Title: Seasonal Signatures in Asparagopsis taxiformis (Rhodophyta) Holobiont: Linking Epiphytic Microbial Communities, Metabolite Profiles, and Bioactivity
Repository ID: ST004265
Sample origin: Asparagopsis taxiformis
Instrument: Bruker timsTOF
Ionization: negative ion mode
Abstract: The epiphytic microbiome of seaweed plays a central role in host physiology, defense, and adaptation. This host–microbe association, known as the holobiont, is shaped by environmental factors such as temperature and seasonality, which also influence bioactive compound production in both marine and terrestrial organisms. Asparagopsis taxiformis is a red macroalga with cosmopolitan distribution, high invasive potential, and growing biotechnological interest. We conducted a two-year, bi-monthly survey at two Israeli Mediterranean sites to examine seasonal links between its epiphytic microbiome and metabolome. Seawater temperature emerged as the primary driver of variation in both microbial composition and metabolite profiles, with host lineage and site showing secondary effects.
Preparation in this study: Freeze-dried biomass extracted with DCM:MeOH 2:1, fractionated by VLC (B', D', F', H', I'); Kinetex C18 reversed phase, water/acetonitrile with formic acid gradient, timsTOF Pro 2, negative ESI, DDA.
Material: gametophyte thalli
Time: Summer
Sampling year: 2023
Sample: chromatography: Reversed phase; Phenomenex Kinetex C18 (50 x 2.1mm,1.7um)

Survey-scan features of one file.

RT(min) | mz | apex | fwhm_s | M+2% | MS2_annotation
7.51 | 697.340 | 5.0e3 | 8 | - |
7.51 | 213.186 | 4.6e3 | 7 | - |
7.51 | 537.307 | 3.4e3 | 10 | - |
7.51 | 313.239 | 3.4e3 | 10 | - |
7.53 | 705.353 | 6.2e3 | 6 | - |
7.53 | 391.225 | 3.1e3 | 6 | - |
7.55 | 719.368 | 9.4e3 | 8 | - |
7.55 | 583.316 | 6.1e3 | 7 | - |
7.57 | 243.197 | 7.1e3 | 42 | - |
7.62 | 381.232 | 3.6e3 | 5 | - |
7.64 | 473.282 | 1.3e4 | 5 | - |
7.64 | 297.244 | 7.6e3 | 11 | - |
7.68 | 377.246 | 2.0e4 | 6 | - |
7.68 | 679.390 | 4.3e3 | 4 | - |
7.70 | 459.312 | 3.1e3 | 6 | - |
7.73 | 321.210 | 3.8e3 | 5 | - |
7.75 | 623.417 | 1.8e4 | 7 | - |
7.75 | 299.202 | 1.6e4 | 7 | - |
7.75 | 645.398 | 3.7e3 | 6 | - |
7.75 | 179.056 | 3.2e3 | 5 | - |
7.79 | 403.262 | 5.5e3 | 6 | - |
7.81 | 299.260 | 3.5e4 | 6 | - |
7.81 | 306.189 | 4.8e3 | 6 | - |
7.83 | 435.207 | 3.8e3 | 5 | - |
7.87 | 233.155 | 1.3e4 | 6 | - |
7.87 | 239.202 | 8.1e3 | 7 | - |
7.91 | 255.233 | 3.9e4 | 11 | - |
7.95 | 391.262 | 3.8e3 | 9 | - |
7.97 | 301.217 | 7.0e4 | 6 | - |
7.99 | 227.202 | 1.2e5 | 8 | - |
8.05 | 419.257 | 3.1e3 | 4 | - |
8.07 | 623.320 | 3.6e3 | 7 | - |
8.09 | 277.218 | 4.8e3 | 12 | - |
8.11 | 513.305 | 1.5e4 | 7 | - |
8.11 | 250.145 | 3.6e3 | 5 | - |
8.13 | 491.323 | 6.1e4 | 7 | 5 |
8.13 | 551.344 | 4.7e4 | 7 | 6 |
8.13 | 527.300 | 1.8e4 | 7 | 38 |
8.13 | 537.329 | 7.1e3 | 7 | - |
8.13 | 535.287 | 3.9e3 | 7 | - |
8.13 | 573.327 | 3.2e3 | 9 | - |
8.17 | 403.004 | 7.2e3 | 6 | - |
8.17 | 449.223 | 6.6e3 | 6 | - |
8.17 | 402.005 | 6.0e3 | 6 | - |
8.17 | 461.331 | 3.7e3 | 8 | - |
8.21 | 493.357 | 5.2e3 | 6 | - |
8.21 | 666.061 | 5.1e3 | 6 | - |
8.24 | 405.279 | 7.8e3 | 6 | - |
8.28 | 205.160 | 1.8e5 | 8 | - |
8.28 | 517.339 | 7.5e3 | 8 | - |
8.28 | 577.360 | 6.3e3 | 8 | - |
8.31 | 449.331 | 2.1e4 | 6 | - |
8.33 | 253.218 | 1.3e5 | 8 | - |
8.37 | 291.197 | 1.7e4 | 5 | - |
8.37 | 281.249 | 1.1e4 | 16 | - |
8.37 | 456.231 | 3.2e3 | 5 | - |
8.43 | 303.233 | 4.2e4 | 7 | - |
8.43 | 475.346 | 6.6e3 | 6 | - |
8.47 | 241.218 | 1.1e5 | 7 | - |
8.47 | 439.307 | 1.0e4 | 6 | - |
8.47 | 871.488 | 3.2e3 | 22 | - |
8.51 | 463.289 | 4.8e3 | 5 | - |
8.54 | 279.233 | 6.8e4 | 7 | - |
8.54 | 353.307 | 2.3e4 | 7 | - |
8.56 | 271.228 | 1.5e4 | 64 | - |
8.58 | 429.248 | 4.2e3 | 79 | - |
8.69 | 477.362 | 1.6e4 | 6 | - |
8.69 | 477.305 | 1.3e4 | 6 | - |
8.69 | 439.307 | 1.2e4 | 12 | - |
8.69 | 484.306 | 7.5e3 | 6 | - |
8.71 | 465.305 | 3.6e4 | 7 | - |
8.71 | 525.343 | 4.2e3 | 27 | - |
8.75 | 352.322 | 2.1e4 | 7 | - |
8.75 | 351.291 | 1.3e4 | 8 | - |
8.75 | 412.343 | 1.2e4 | 7 | - |
8.75 | 334.312 | 5.3e3 | 6 | - |
8.75 | 398.328 | 3.0e3 | 6 | - |
8.78 | 267.233 | 3.3e4 | 11 | - |
8.78 | 307.196 | 5.2e3 | 26 | - |
8.78 | 549.383 | 3.4e3 | 6 | - |
8.80 | 690.284 | 1.3e4 | 52 | - |
8.80 | 534.303 | 6.4e3 | 6 | - |
8.85 | 479.320 | 1.5e4 | 9 | - |
8.85 | 447.348 | 6.4e3 | 6 | - |
8.85 | 305.249 | 6.1e3 | 7 | - |
8.85 | 284.260 | 5.4e3 | 50 | - |
8.85 | 350.307 | 3.7e3 | 15 | - |
8.90 | 467.232 | 4.3e3 | 72 | - |
8.92 | 491.321 | 9.4e3 | 6 | - |
8.95 | 255.233 | 1.6e6 | 7 | 2 |
8.95 | 585.529 | 2.0e4 | 8 | 12 |
8.95 | 785.451 | 6.4e3 | 5 | - |
8.95 | 658.277 | 5.2e3 | 18 | - |
8.95 | 323.220 | 4.4e3 | 8 | - |
8.95 | 295.226 | 4.3e3 | 7 | - |
8.95 | 561.438 | 4.3e3 | 8 | - |
8.95 | 337.236 | 3.3e3 | 7 | - |
8.98 | 590.446 | 1.1e4 | 7 | - |
8.98 | 549.383 | 1.0e4 | 7 | - |
8.98 | 680.318 | 5.9e3 | 37 | - |
9.01 | 855.493 | 9.2e3 | 18 | 25 |
9.01 | 672.293 | 4.5e3 | 20 | - |
9.04 | 355.322 | 4.2e4 | 8 | - |
9.04 | 493.336 | 1.1e4 | 7 | - |
9.04 | 476.276 | 3.6e3 | 31 | - |
9.07 | 516.288 | 6.3e3 | 33 | - |
9.07 | 576.430 | 4.7e3 | 8 | - |
9.07 | 811.467 | 3.1e3 | 8 | - |
9.09 | 329.288 | 7.1e4 | 66 | - |
9.09 | 700.324 | 3.9e4 | 35 | 6 |
9.09 | 588.430 | 1.4e4 | 9 | - |
9.09 | 409.265 | 1.0e4 | 64 | - |
9.09 | 446.242 | 5.7e3 | 62 | - |
9.12 | 443.242 | 4.7e4 | 62 | - |
9.12 | 505.393 | 1.1e4 | 7 | - |
9.12 | 303.233 | 1.1e4 | 10 | - |
9.12 | 651.447 | 7.4e3 | 7 | - |
9.15 | 281.249 | 5.6e5 | 9 | 2 |
9.15 | 655.421 | 9.9e4 | 6 | 10 | C39H59O8-
9.15 | 691.398 | 3.3e4 | 6 | 41 | C39H60ClO8-
9.15 | 563.398 | 1.6e4 | 11 | - |
9.15 | 611.544 | 8.1e3 | 9 | - |
9.18 | 295.264 | 1.7e4 | 11 | - |
9.18 | 600.430 | 1.4e4 | 7 | - |
9.18 | 604.461 | 1.2e4 | 7 | - |
9.18 | 787.467 | 6.3e3 | 7 | - |
9.18 | 869.508 | 3.7e3 | 10 | - |
9.21 | 737.451 | 1.3e5 | 7 | 13 |
9.21 | 461.363 | 1.3e4 | 9 | - |
9.24 | 590.446 | 1.0e4 | 9 | - |
9.27 | 763.466 | 4.1e4 | 7 | - |
9.27 | 444.244 | 1.4e4 | 62 | - |
9.27 | 695.312 | 1.3e4 | 5 | - |
9.27 | 616.462 | 4.0e3 | 7 | - |
9.30 | 445.240 | 2.1e4 | 61 | - |
9.30 | 813.482 | 7.1e3 | 9 | - |
9.30 | 616.425 | 3.5e3 | 9 | - |
9.33 | 574.451 | 9.7e3 | 7 | - |
9.33 | 602.445 | 8.4e3 | 14 | - |
9.33 | 845.391 | 4.7e3 | 7 | - |
9.36 | 407.265 | 1.0e5 | 65 | - |
9.36 | 469.287 | 3.9e3 | 55 | - |
9.39 | 577.414 | 2.4e4 | 13 | 13 |
9.39 | 589.414 | 1.1e4 | 9 | - |
9.39 | 789.481 | 1.0e4 | 9 | - |
9.39 | 665.439 | 8.1e3 | 9 | - |
9.39 | 997.420 | 4.4e3 | 9 | - |
9.42 | 839.497 | 2.3e5 | 8 | 18 |
9.42 | 269.249 | 1.1e5 | 18 | 2 |
9.42 | 751.466 | 8.0e3 | 8 | - |
9.42 | 618.441 | 5.0e3 | 11 | - |
9.42 | 439.415 | 4.1e3 | 15 | - |
9.48 | 467.287 | 2.9e4 | 58 | - |
9.48 | 453.271 | 2.1e4 | 38 | 13 |
9.48 | 815.498 | 1.4e4 | 8 | - |
9.51 | 547.404 | 1.5e4 | 13 | - |
9.51 | 691.455 | 1.1e4 | 9 | - |
9.51 | 1001.370 | 4.7e3 | 9 | - |
9.51 | 715.458 | 3.3e3 | 23 | - |
9.55 | 591.430 | 7.0e4 | 9 | 9 |
9.55 | 658.277 | 2.6e4 | 11 | - |
9.55 | 672.293 | 1.4e4 | 11 | - |
9.55 | 242.176 | 8.4e3 | 13 | - |
9.58 | 765.483 | 1.5e6 | 9 | 13 |
9.58 | 603.431 | 5.8e3 | 11 | - |
9.58 | 588.467 | 3.2e3 | 7 | - |
9.61 | 720.295 | 4.7e3 | 9 | - |
9.61 | 328.286 | 3.0e3 | 9 | - |
9.64 | 791.498 | 8.7e4 | 7 | 15 |
9.64 | 841.514 | 4.2e4 | 9 | 15 |
9.64 | 575.435 | 1.1e4 | 9 | - |
9.67 | 567.390 | 1.0e4 | 11 | - |
9.67 | 600.467 | 7.2e3 | 9 | - |
9.67 | 157.124 | 5.9e3 | 13 | - |
9.67 | 582.511 | 3.9e3 | 24 | - |
9.70 | 295.265 | 1.3e5 | 9 | 3 |
9.70 | 561.420 | 2.3e4 | 9 | - |
9.70 | 817.513 | 1.3e4 | 8 | - |
9.70 | 596.526 | 3.5e3 | 26 | - |
9.70 | 625.560 | 3.2e3 | 9 | - |
9.73 | 339.327 | 2.1e5 | 13 | 3 |
9.73 | 381.374 | 2.6e4 | 23 | 5 |
9.73 | 223.029 | 7.2e3 | 9 | - |
9.73 | 669.622 | 4.3e3 | 13 | - |
9.73 | 813.572 | 3.3e3 | 32 | - |
9.76 | 779.498 | 2.1e4 | 8 | - |
9.76 | 605.445 | 1.3e4 | 11 | - |
9.76 | 369.301 | 1.1e4 | 8 | - |
9.79 | 616.462 | 1.0e4 | 6 | - |
9.83 | 686.309 | 2.6e5 | 17 | 5 |
9.83 | 700.324 | 1.4e5 | 17 | 6 |
9.83 | 516.288 | 2.3e4 | 17 | - |
9.83 | 640.303 | 1.8e4 | 17 | - |
9.83 | 496.282 | 9.8e3 | 17 | - |
9.83 | 476.276 | 9.4e3 | 17 | - |
9.83 | 556.301 | 7.1e3 | 17 | - |
9.83 | 405.037 | 7.0e3 | 15 | - |
9.83 | 680.318 | 6.9e3 | 17 | - |
9.83 | 391.021 | 6.3e3 | 17 | - |
9.83 | 666.303 | 4.4e3 | 19 | - |
9.83 | 345.016 | 3.0e3 | 19 | - |
9.86 | 365.343 | 5.7e4 | 13 | - |
9.86 | 575.435 | 4.1e4 | 8 | 10 |
9.86 | 658.277 | 4.1e4 | 9 | 4 |
9.86 | 672.293 | 2.6e4 | 13 | - |
9.86 | 676.278 | 9.0e3 | 17 | - |
9.86 | 332.297 | 5.7e3 | 15 | - |
9.86 | 488.257 | 4.6e3 | 9 | - |
9.86 | 612.272 | 4.2e3 | 9 | - |
9.86 | 678.278 | 3.6e3 | 13 | - |
9.86 | 305.003 | 3.3e3 | 15 | - |
9.86 | 805.514 | 3.1e3 | 9 | - |
9.89 | 693.471 | 2.2e4 | 9 | - |
9.92 | 283.265 | 5.6e5 | 8 | 2 |
9.92 | 613.560 | 1.4e4 | 8 | - |
9.95 | 793.514 | 3.8e5 | 7 | 15 |
9.95 | 563.342 | 4.0e3 | 26 | - |
9.98 | 383.354 | 6.0e3 | 13 | - |
9.98 | 351.203 | 4.1e3 | 128 | - |
9.98 | 769.498 | 3.2e3 | 11 | - |
10.01 | 819.530 | 3.4e4 | 7 | - |
10.01 | 479.374 | 4.2e3 | 11 | - |
10.04 | 309.281 | 1.4e4 | 7 | - |
10.04 | 719.487 | 9.0e3 | 11 | - |
10.04 | 423.421 | 6.2e3 | 60 | - |
10.04 | 845.545 | 3.0e3 | 7 | - |
10.08 | 949.610 | 7.7e3 | 11 | - |
10.08 | 589.451 | 7.4e3 | 7 | - |
10.08 | 935.594 | 3.8e3 | 11 | - |
10.11 | 745.503 | 5.2e3 | 13 | - |
10.14 | 620.471 | 7.8e3 | 15 | - |
10.14 | 584.490 | 3.5e3 | 19 | - |
10.14 | 630.495 | 3.0e3 | 19 | - |
10.17 | 367.358 | 2.6e4 | 19 | - |
10.17 | 377.295 | 5.8e3 | 75 | - |
10.17 | 807.530 | 3.5e3 | 11 | - |
10.20 | 720.296 | 7.9e3 | 13 | - |
10.20 | 456.872 | 7.5e3 | 11 | - |
10.20 | 328.286 | 4.9e3 | 9 | - |
10.20 | 644.512 | 3.5e3 | 24 | - |
10.20 | 421.833 | 3.4e3 | 8 | - |
10.23 | 451.293 | 1.1e4 | 118 | - |
10.23 | 441.263 | 5.7e3 | 49 | - |
10.23 | 859.559 | 3.0e3 | 8 | - |
10.26 | 405.286 | 8.8e3 | 76 | - |
10.26 | 825.572 | 5.6e3 | 19 | - |
10.26 | 815.544 | 3.5e3 | 24 | 50 |
10.29 | 389.309 | 2.3e5 | 65 | - |
10.29 | 839.589 | 9.1e3 | 19 | 17 |
10.29 | 670.509 | 5.7e3 | 8 | - |
10.29 | 311.296 | 5.2e3 | 8 | - |
10.29 | 832.323 | 4.7e3 | 34 | - |
10.33 | 375.294 | 9.5e4 | 77 | - |
10.33 | 395.390 | 1.2e4 | 26 | - |
10.33 | 407.353 | 5.9e3 | 8 | - |
10.33 | 818.309 | 3.5e3 | 33 | - |
10.36 | 517.287 | 3.1e3 | 49 | - |
10.39 | 686.309 | 1.3e5 | 17 | - |
10.39 | 821.545 | 3.1e4 | 7 | - |
10.39 | 847.560 | 1.0e4 | 7 | - |
10.39 | 405.037 | 3.6e3 | 13 | - |
10.42 | 700.324 | 7.7e4 | 17 | - |
10.42 | 391.311 | 1.4e4 | 77 | - |
10.42 | 663.488 | 6.9e3 | 101 | - |
10.42 | 621.438 | 5.8e3 | 9 | - |
10.42 | 365.265 | 4.2e3 | 64 | - |
10.42 | 391.021 | 3.9e3 | 13 | - |
10.45 | 297.280 | 7.9e3 | 11 | - |
10.45 | 214.835 | 4.2e3 | 73 | - |
10.45 | 172.911 | 3.0e3 | 54 | - |
10.48 | 789.572 | 4.9e3 | 20 | - |
10.51 | 564.463 | 4.0e3 | 9 | - |
10.51 | 297.048 | 3.1e3 | 9 | - |
10.54 | 519.391 | 3.1e5 | 113 | 13 |
10.54 | 329.288 | 1.2e5 | 45 | 6 |
10.54 | 450.296 | 2.1e4 | 113 | - |
10.54 | 668.318 | 1.4e4 | 11 | - |
10.54 | 655.422 | 8.8e3 | 20 | - |
10.54 | 759.523 | 5.6e3 | 13 | - |
10.54 | 975.626 | 4.3e3 | 13 | - |
10.54 | 422.840 | 4.1e3 | 9 | - |
10.54 | 745.508 | 3.2e3 | 13 | - |
10.57 | 837.573 | 1.0e4 | 19 | - |
10.57 | 682.333 | 8.6e3 | 11 | - |
10.60 | 873.574 | 6.2e3 | 9 | - |
10.60 | 813.528 | 4.1e3 | 19 | - |
10.60 | 824.559 | 3.8e3 | 19 | - |
10.63 | 126.905 | 1.7e5 | 121 | - |
10.63 | 607.458 | 2.0e4 | 17 | 11 |
10.63 | 621.474 | 1.6e4 | 21 | - |
10.63 | 221.155 | 6.7e3 | 22 | - |
10.63 | 182.989 | 4.2e3 | 227 | - |
10.63 | 761.543 | 3.3e3 | 11 | - |
10.63 | 591.464 | 3.2e3 | 24 | - |
10.67 | 688.581 | 6.5e4 | 84 | - |
10.67 | 112.986 | 2.1e4 | 69 | - |
10.67 | 861.576 | 8.0e3 | 13 | - |
10.67 | 435.848 | 7.9e3 | 9 | - |
10.67 | 216.833 | 7.1e3 | 73 | - |
10.67 | 130.944 | 6.4e3 | 39 | - |
10.67 | 736.290 | 6.0e3 | 15 | - |
10.67 | 642.510 | 5.4e3 | 13 | - |
10.67 | 365.285 | 5.2e3 | 17 | - |
10.67 | 659.490 | 5.0e3 | 15 | - |
10.67 | 328.286 | 4.7e3 | 11 | - |
10.67 | 218.831 | 4.6e3 | 73 | - |
10.67 | 141.017 | 3.4e3 | 58 | - |
10.67 | 734.309 | 3.2e3 | 33 | - |
10.70 | 326.271 | 2.7e4 | 9 | - |
10.70 | 721.502 | 6.8e3 | 13 | - |
10.70 | 282.281 | 6.3e3 | 11 | - |
10.70 | 344.281 | 6.0e3 | 13 | - |
10.70 | 673.505 | 5.6e3 | 37 | - |
10.70 | 769.547 | 4.6e3 | 15 | - |
10.70 | 628.495 | 3.8e3 | 17 | - |
10.70 | 562.484 | 3.3e3 | 9 | - |
10.73 | 747.519 | 2.8e4 | 8 | - |
10.73 | 463.879 | 5.1e3 | 13 | - |
10.73 | 732.296 | 4.3e3 | 9 | - |
10.73 | 403.325 | 3.8e3 | 83 | - |
10.73 | 409.311 | 3.8e3 | 11 | - |
10.76 | 773.536 | 3.6e4 | 17 | - |
10.76 | 162.983 | 1.2e4 | 6 | - |
10.76 | 547.422 | 8.4e3 | 93 | - |
10.76 | 417.341 | 7.8e3 | 71 | - |
10.76 | 785.542 | 7.5e3 | 17 | - |
10.76 | 771.526 | 4.6e3 | 17 | - |
10.76 | 534.304 | 4.0e3 | 8 | - |
10.79 | 357.320 | 3.7e3 | 54 | - |
10.79 | 537.396 | 3.6e3 | 54 | - |
10.79 | 788.673 | 3.5e3 | 60 | - |
10.82 | 305.198 | 5.9e4 | 86 | - |
10.82 | 501.417 | 4.5e3 | 57 | - |
10.82 | 682.634 | 4.4e3 | 33 | - |
10.85 | 694.271 | 1.7e5 | 13 | 33 |
10.85 | 336.328 | 8.3e4 | 7 | - |
10.85 | 677.549 | 5.9e4 | 42 | 51 |
10.85 | 635.453 | 5.6e4 | 9 | 10 |
10.85 | 449.294 | 5.5e4 | 114 | - |
10.85 | 621.438 | 4.4e4 | 9 | 22 |
10.85 | 598.275 | 2.2e4 | 15 | - |
10.85 | 396.349 | 1.8e4 | 7 | - |
10.85 | 611.408 | 1.4e4 | 7 | - |
10.85 | 658.292 | 1.1e4 | 17 | - |
10.85 | 578.269 | 8.5e3 | 15 | - |
10.85 | 638.288 | 7.5e3 | 15 | - |
10.85 | 172.958 | 6.7e3 | 17 | - |
10.85 | 613.406 | 5.3e3 | 7 | - |
10.85 | 253.093 | 4.6e3 | 54 | - |
10.85 | 552.463 | 4.0e3 | 13 | - |
10.85 | 232.925 | 3.2e3 | 11 | - |
10.88 | 718.315 | 1.8e6 | 15 | 5 |
10.88 | 704.299 | 7.5e5 | 15 | 5 |
10.88 | 312.291 | 3.8e5 | 15 | 3 |
10.88 | 423.028 | 7.6e4 | 15 | - |
10.88 | 1175.776 | 5.1e4 | 15 | 33 |
10.88 | 409.012 | 1.7e4 | 19 | - |
10.88 | 875.592 | 1.3e4 | 7 | 21 |
10.88 | 1173.760 | 8.2e3 | 15 | - |
10.88 | 705.584 | 6.5e3 | 40 | 36 |
10.88 | 718.611 | 6.3e3 | 22 | 35 |
10.88 | 597.368 | 5.9e3 | 37 | 23 |
10.88 | 849.576 | 5.5e3 | 9 | - |
10.88 | 821.646 | 5.5e3 | 41 | 64 |
10.88 | 763.513 | 5.2e3 | 13 | 46 |
10.88 | 719.550 | 4.6e3 | 19 | - |
10.88 | 569.329 | 4.4e3 | 41 | 44 |
10.88 | 479.305 | 4.2e3 | 48 | - |
10.88 | 696.615 | 3.6e3 | 20 | - |
10.88 | 1211.754 | 3.2e3 | 13 | 64 |
10.92 | 473.385 | 3.4e5 | 60 | 11 |
10.92 | 533.406 | 2.5e5 | 51 | 13 |
10.92 | 701.594 | 1.5e5 | 46 | 20 |
10.92 | 509.362 | 1.4e5 | 64 | 39 |
10.92 | 617.482 | 1.0e5 | 80 | 22 |
10.92 | 533.352 | 6.6e4 | 44 | 18 |
10.92 | 239.078 | 4.4e4 | 66 | 12 |
10.92 | 641.573 | 3.5e4 | 46 | 21 |
10.92 | 593.374 | 3.2e4 | 46 | 22 |
10.92 | 654.303 | 3.1e4 | 17 | 6 |
10.92 | 785.669 | 3.1e4 | 64 | - |
10.92 | 587.339 | 2.6e4 | 64 | 52 |
10.92 | 579.358 | 2.6e4 | 88 | 18 |
10.92 | 551.363 | 2.4e4 | 42 | 20 |
10.92 | 787.557 | 2.1e4 | 15 | - |
10.92 | 484.305 | 2.0e4 | 8 | - |
10.92 | 653.459 | 1.6e4 | 54 | 56 |
10.92 | 611.329 | 9.2e3 | 48 | 27 |
10.92 | 729.626 | 8.8e3 | 50 | 26 |
10.92 | 549.384 | 5.8e3 | 67 | - |
10.92 | 444.245 | 5.1e3 | 43 | - |
10.92 | 539.327 | 4.3e3 | 52 | - |
10.92 | 723.454 | 4.3e3 | 87 | - |
10.92 | 527.447 | 3.9e3 | 52 | - |
10.92 | 194.906 | 3.6e3 | 25 | - |
10.95 | 715.609 | 1.2e4 | 71 | - |
10.95 | 677.449 | 1.0e4 | 36 | 33 |
10.95 | 815.588 | 8.4e3 | 22 | 20 |
10.95 | 775.539 | 8.0e3 | 13 | - |
10.95 | 509.261 | 5.7e3 | 114 | 29 |
